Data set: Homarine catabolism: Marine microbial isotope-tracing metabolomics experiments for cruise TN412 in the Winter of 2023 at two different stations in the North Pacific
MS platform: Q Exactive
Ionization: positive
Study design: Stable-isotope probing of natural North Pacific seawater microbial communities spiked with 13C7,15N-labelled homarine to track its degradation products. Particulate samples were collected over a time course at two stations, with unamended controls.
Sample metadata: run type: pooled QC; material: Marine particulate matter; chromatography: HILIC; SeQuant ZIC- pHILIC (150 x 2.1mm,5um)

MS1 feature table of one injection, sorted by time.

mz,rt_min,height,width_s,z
104.071,22.36,2.8e5,4,1
236.898,22.39,5.6e4,25,-
104.071,22.41,2.7e5,14,1
83.061,22.42,2.3e5,7,-
139.988,22.42,3.3e4,30,-
94.046,22.44,2.7e5,12,-
228.196,22.47,1.1e5,457,-
95.050,22.49,2.9e5,5,-
128.954,22.49,2.5e5,11,-
74.061,22.56,2.4e5,13,-
176.093,22.56,4.0e4,127,-
88.076,22.63,2.5e5,59,-
74.061,22.63,2.4e5,4,-
102.022,22.75,1.3e5,384,-
234.918,22.75,4.0e4,20,-
142.004,22.75,3.4e4,32,-
118.087,22.77,3.6e5,52,-
73.077,22.77,1.4e5,7,-
123.067,22.77,5.4e4,100,-
83.061,22.81,2.3e5,79,-
95.050,22.85,3.3e5,22,-
116.002,22.86,1.8e5,348,-
142.004,22.86,3.4e4,10,-
143.049,22.88,1.7e5,253,-
94.546,22.89,4.5e4,35,-
120.024,22.89,4.3e4,20,-
142.003,23.02,3.2e4,10,-
259.148,23.05,9.9e4,149,1
140.004,23.05,9.3e4,32,-
101.985,23.05,5.3e4,106,-
116.002,23.06,2.3e5,9,-
212.938,23.06,8.2e4,105,-
188.923,23.08,6.3e4,85,-
238.988,23.10,3.8e4,55,-
142.004,23.10,3.7e4,20,-
152.047,23.11,4.5e4,155,-
94.546,23.13,4.0e4,14,-
140.004,23.19,9.7e4,24,-
182.031,23.19,7.1e4,67,-
240.998,23.19,5.7e4,84,-
